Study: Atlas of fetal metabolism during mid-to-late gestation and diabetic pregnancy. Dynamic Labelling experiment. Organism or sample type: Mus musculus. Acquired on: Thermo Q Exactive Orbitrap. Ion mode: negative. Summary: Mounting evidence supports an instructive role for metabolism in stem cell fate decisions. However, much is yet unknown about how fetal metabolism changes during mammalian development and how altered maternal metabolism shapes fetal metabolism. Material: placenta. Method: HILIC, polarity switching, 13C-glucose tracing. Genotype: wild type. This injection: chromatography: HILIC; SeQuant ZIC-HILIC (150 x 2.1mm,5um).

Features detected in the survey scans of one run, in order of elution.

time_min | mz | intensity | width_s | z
23.45 | 166.047 | 1.4e4 | 52 | -
23.45 | 845.219 | 1.1e4 | 24 | -
23.50 | 120.995 | 4.7e4 | 90 | -
23.50 | 178.053 | 2.9e4 | 140 | -
23.50 | 140.982 | 1.0e4 | 45 | -
23.56 | 931.187 | 1.4e4 | 41 | -
23.56 | 473.280 | 9.5e3 | 49 | -
23.62 | 124.006 | 3.4e4 | 83 | -
23.62 | 100.987 | 9.4e3 | 24 | -
23.68 | 210.112 | 1.3e4 | 117 | -
23.68 | 152.001 | 9.8e3 | 38 | -
23.73 | 152.037 | 2.7e4 | 72 | -
23.73 | 136.990 | 2.0e4 | 147 | -
23.80 | 403.028 | 2.1e4 | 52 | -
23.80 | 253.216 | 1.3e4 | 100 | -
23.80 | 461.158 | 1.3e4 | 151 | -
23.85 | 166.016 | 1.5e4 | 58 | -
23.85 | 474.846 | 1.3e4 | 21 | -
23.85 | 262.144 | 1.2e4 | 130 | -
23.85 | 270.978 | 8.7e3 | 21 | -
23.91 | 227.164 | 1.4e4 | 253 | -
23.91 | 224.092 | 9.2e3 | 55 | -
23.91 | 103.039 | 9.0e3 | 28 | -
23.97 | 180.032 | 6.5e4 | 106 | -
23.97 | 400.894 | 1.2e4 | 62 | -
23.97 | 654.787 | 9.0e3 | 24 | -
24.03 | 135.066 | 1.7e4 | 134 | -
24.03 | 135.055 | 1.4e4 | 103 | -
24.03 | 405.028 | 1.4e4 | 69 | -
24.03 | 134.071 | 1.3e4 | 41 | -
24.09 | 187.060 | 1.5e4 | 212 | -
24.09 | 241.071 | 1.4e4 | 49 | -
24.09 | 191.106 | 1.1e4 | 66 | -
24.09 | 286.889 | 8.4e3 | 24 | -
24.14 | 279.232 | 1.4e4 | 230 | -
24.14 | 340.202 | 1.2e4 | 48 | -
24.14 | 119.024 | 1.1e4 | 66 | -
24.14 | 142.922 | 1.1e4 | 110 | -
24.14 | 801.837 | 1.0e4 | 24 | -
24.14 | 172.141 | 1.0e4 | 116 | -
24.14 | 236.123 | 9.8e3 | 35 | -
24.20 | 640.777 | 1.7e4 | 66 | -
24.20 | 100.924 | 1.2e4 | 72 | -
24.20 | 330.170 | 1.2e4 | 185 | -
24.20 | 137.023 | 1.1e4 | 34 | -
24.26 | 175.061 | 1.7e4 | 73 | -
24.26 | 189.076 | 1.3e4 | 79 | -
24.26 | 266.150 | 1.3e4 | 69 | -
24.26 | 116.078 | 1.1e4 | 66 | -
24.26 | 151.050 | 9.8e3 | 24 | -
24.26 | 341.177 | 9.3e3 | 59 | -
24.26 | 325.155 | 9.0e3 | 34 | -
24.32 | 248.972 | 1.3e4 | 31 | -
24.37 | 96.959 | 1.4e4 | 24 | -
24.37 | 116.024 | 1.2e4 | 55 | -
24.37 | 155.033 | 1.0e4 | 76 | -
24.43 | 116.919 | 9.6e3 | 52 | -
24.43 | 198.077 | 9.6e3 | 59 | -
24.48 | 122.031 | 7.8e3 | 35 | -
24.54 | 298.155 | 1.1e4 | 55 | -
24.60 | 188.946 | 1.7e4 | 41 | -
24.60 | 282.251 | 1.5e4 | 172 | -
24.60 | 334.916 | 1.2e4 | 80 | -
24.60 | 153.091 | 1.1e4 | 55 | -
24.60 | 223.107 | 1.1e4 | 48 | -
24.66 | 155.089 | 1.3e4 | 171 | -
24.66 | 474.846 | 9.4e3 | 31 | -
24.71 | 188.929 | 2.0e4 | 17 | -
24.71 | 375.868 | 1.2e4 | 75 | -
24.71 | 295.404 | 1.1e4 | 27 | -
24.77 | 108.020 | 1.6e4 | 83 | -
24.77 | 100.002 | 9.2e3 | 27 | -
24.83 | 82.973 | 4.0e4 | 86 | -
24.83 | 98.950 | 1.2e4 | 58 | -
24.89 | 183.101 | 1.3e4 | 158 | -
24.89 | 235.133 | 9.6e3 | 27 | -
24.94 | 145.050 | 3.2e4 | 158 | -
24.94 | 188.929 | 2.4e4 | 27 | -
24.94 | 175.061 | 1.8e4 | 130 | -
24.94 | 177.077 | 1.7e4 | 68 | -
24.94 | 138.066 | 1.6e4 | 168 | -
24.94 | 96.055 | 1.4e4 | 92 | -
24.94 | 141.054 | 9.9e3 | 41 | -
24.94 | 172.061 | 9.4e3 | 35 | -
24.94 | 313.163 | 9.4e3 | 20 | -
25.00 | 188.947 | 1.9e4 | 24 | -
25.00 | 133.039 | 1.4e4 | 175 | -
25.06 | 186.077 | 1.4e4 | 120 | -
25.06 | 466.966 | 1.2e4 | 113 | -
25.06 | 185.044 | 1.2e4 | 144 | -
25.06 | 125.096 | 1.1e4 | 41 | -
25.11 | 620.780 | 1.1e4 | 55 | -
25.23 | 82.973 | 5.3e4 | 27 | -
25.23 | 860.377 | 1.7e4 | 41 | -
25.23 | 628.768 | 1.0e4 | 20 | -
25.28 | 228.921 | 3.7e4 | 144 | -
25.28 | 122.962 | 1.7e4 | 68 | -
25.28 | 91.637 | 1.7e4 | 110 | -
25.28 | 189.076 | 1.3e4 | 38 | -
25.28 | 253.085 | 1.3e4 | 92 | -
25.28 | 108.020 | 1.2e4 | 37 | -
25.28 | 271.936 | 9.9e3 | 24 | -
25.34 | 166.047 | 1.3e4 | 72 | -
25.34 | 101.979 | 1.0e4 | 45 | -
25.34 | 155.033 | 1.0e4 | 51 | -
25.39 | 188.929 | 2.7e4 | 41 | -
25.39 | 131.070 | 1.3e4 | 58 | -
25.39 | 224.091 | 1.2e4 | 44 | -
25.45 | 640.777 | 1.9e4 | 62 | -
25.45 | 253.216 | 1.3e4 | 143 | -
25.45 | 984.169 | 1.2e4 | 31 | -
25.45 | 100.924 | 1.2e4 | 82 | -
25.51 | 169.122 | 1.3e4 | 86 | -
25.51 | 223.133 | 1.1e4 | 51 | -
25.51 | 292.191 | 1.1e4 | 41 | -
25.57 | 119.033 | 2.0e4 | 158 | -
25.57 | 334.916 | 1.6e4 | 55 | -
25.57 | 108.020 | 1.4e4 | 55 | -
25.57 | 191.106 | 1.1e4 | 31 | -
25.57 | 223.107 | 1.0e4 | 62 | -
25.57 | 735.865 | 1.0e4 | 24 | -
25.57 | 313.163 | 9.6e3 | 28 | -
25.57 | 505.846 | 9.0e3 | 21 | -
25.62 | 116.078 | 1.4e4 | 31 | -
25.62 | 129.018 | 1.4e4 | 185 | -
25.62 | 206.959 | 1.3e4 | 44 | -
25.62 | 100.988 | 9.9e3 | 48 | -
25.62 | 125.059 | 9.8e3 | 21 | -
25.68 | 188.946 | 2.5e4 | 65 | -
25.68 | 173.117 | 1.3e4 | 72 | -
25.74 | 228.942 | 4.7e4 | 103 | -
25.74 | 168.972 | 1.2e4 | 34 | -
25.80 | 898.702 | 1.4e4 | 31 | -
25.85 | 79.955 | 3.1e4 | 55 | -
25.85 | 228.204 | 1.5e4 | 34 | -
25.91 | 137.023 | 1.4e4 | 27 | -
25.91 | 248.972 | 1.1e4 | 31 | -
25.97 | 162.951 | 3.8e4 | 102 | -
25.97 | 801.837 | 1.1e4 | 21 | -
26.02 | 792.738 | 2.0e4 | 225 | -
26.02 | 79.863 | 1.4e4 | 154 | -
26.02 | 119.024 | 1.2e4 | 24 | -
26.08 | 103.411 | 1.3e4 | 140 | -
26.08 | 461.158 | 1.1e4 | 48 | -
26.08 | 185.044 | 1.1e4 | 27 | -
26.13 | 825.056 | 1.4e4 | 137 | -
26.13 | 156.953 | 1.3e4 | 133 | -
26.13 | 259.105 | 1.1e4 | 38 | -
26.13 | 434.854 | 1.1e4 | 38 | -
26.19 | 82.973 | 6.0e4 | 52 | -
26.19 | 228.915 | 2.2e4 | 45 | -
26.19 | 896.033 | 1.6e4 | 69 | -
26.19 | 149.059 | 1.2e4 | 45 | -
26.19 | 96.991 | 1.2e4 | 85 | -
26.19 | 98.950 | 9.0e3 | 38 | -
26.25 | 122.961 | 3.7e4 | 171 | -
26.25 | 101.979 | 1.3e4 | 24 | -
26.25 | 116.078 | 1.3e4 | 24 | -
26.25 | 210.112 | 1.1e4 | 106 | -
26.25 | 886.257 | 9.6e3 | 28 | -
26.31 | 235.180 | 1.5e4 | 41 | -
26.37 | 895.699 | 1.6e4 | 105 | -
26.37 | 79.863 | 1.3e4 | 31 | -
26.37 | 909.029 | 1.3e4 | 34 | -
26.37 | 158.987 | 1.3e4 | 72 | -
26.43 | 162.951 | 4.3e4 | 41 | -
26.43 | 185.974 | 8.8e3 | 34 | -
26.48 | 79.955 | 3.0e4 | 14 | -
26.48 | 640.777 | 1.8e4 | 65 | -
26.48 | 408.853 | 1.6e4 | 192 | -
26.48 | 951.184 | 1.6e4 | 137 | -
26.48 | 351.191 | 1.1e4 | 58 | -
26.54 | 166.060 | 1.9e4 | 58 | -
26.54 | 146.034 | 1.3e4 | 75 | -
26.54 | 944.350 | 1.3e4 | 34 | -
26.54 | 191.106 | 1.2e4 | 27 | -
26.54 | 505.845 | 1.2e4 | 89 | -
26.59 | 144.055 | 1.4e4 | 41 | -
26.59 | 181.085 | 1.1e4 | 27 | -
26.71 | 82.973 | 7.2e4 | 31 | -
26.71 | 168.971 | 1.3e4 | 75 | -
26.71 | 119.033 | 1.3e4 | 31 | -
26.71 | 874.043 | 1.3e4 | 27 | -
26.71 | 228.203 | 1.2e4 | 37 | -
26.71 | 315.053 | 1.1e4 | 31 | -
26.76 | 140.982 | 1.6e4 | 137 | -
26.76 | 838.387 | 1.4e4 | 41 | -
26.76 | 169.122 | 1.2e4 | 38 | -
26.76 | 116.034 | 1.1e4 | 27 | -
26.76 | 111.055 | 1.0e4 | 27 | -
26.82 | 162.951 | 4.2e4 | 34 | -
26.82 | 188.946 | 3.6e4 | 113 | -
26.82 | 79.955 | 2.9e4 | 20 | -
26.82 | 206.958 | 1.7e4 | 48 | -
26.82 | 334.912 | 1.5e4 | 68 | -
26.82 | 648.115 | 1.5e4 | 34 | -
26.88 | 979.338 | 1.7e4 | 48 | -
26.93 | 400.888 | 1.6e4 | 85 | -
26.93 | 759.753 | 1.3e4 | 44 | -
26.93 | 223.107 | 1.1e4 | 24 | -
26.99 | 381.025 | 1.3e4 | 58 | -
27.05 | 732.088 | 3.9e4 | 71 | -
27.05 | 163.111 | 1.7e4 | 126 | -
27.05 | 269.102 | 1.4e4 | 24 | -
27.05 | 129.018 | 1.1e4 | 31 | -
27.11 | 122.961 | 3.8e4 | 41 | -
27.11 | 294.920 | 2.3e4 | 51 | -
27.11 | 376.905 | 1.6e4 | 72 | -
27.11 | 852.707 | 1.5e4 | 82 | -
27.11 | 378.985 | 1.2e4 | 51 | -
27.11 | 461.158 | 1.1e4 | 30 | -
27.16 | 162.951 | 4.4e4 | 48 | -
27.16 | 213.148 | 1.1e4 | 44 | -
27.16 | 182.967 | 1.0e4 | 27 | -
27.22 | 206.958 | 1.6e4 | 34 | -
27.33 | 280.263 | 1.4e4 | 41 | -
27.33 | 321.913 | 1.2e4 | 64 | -
27.33 | 100.987 | 1.2e4 | 102 | -
27.39 | 88.039 | 1.2e4 | 20 | -
27.44 | 909.030 | 1.8e4 | 24 | -
27.44 | 191.106 | 1.1e4 | 37 | -
27.56 | 79.955 | 3.2e4 | 47 | -
27.56 | 173.081 | 1.4e4 | 27 | -
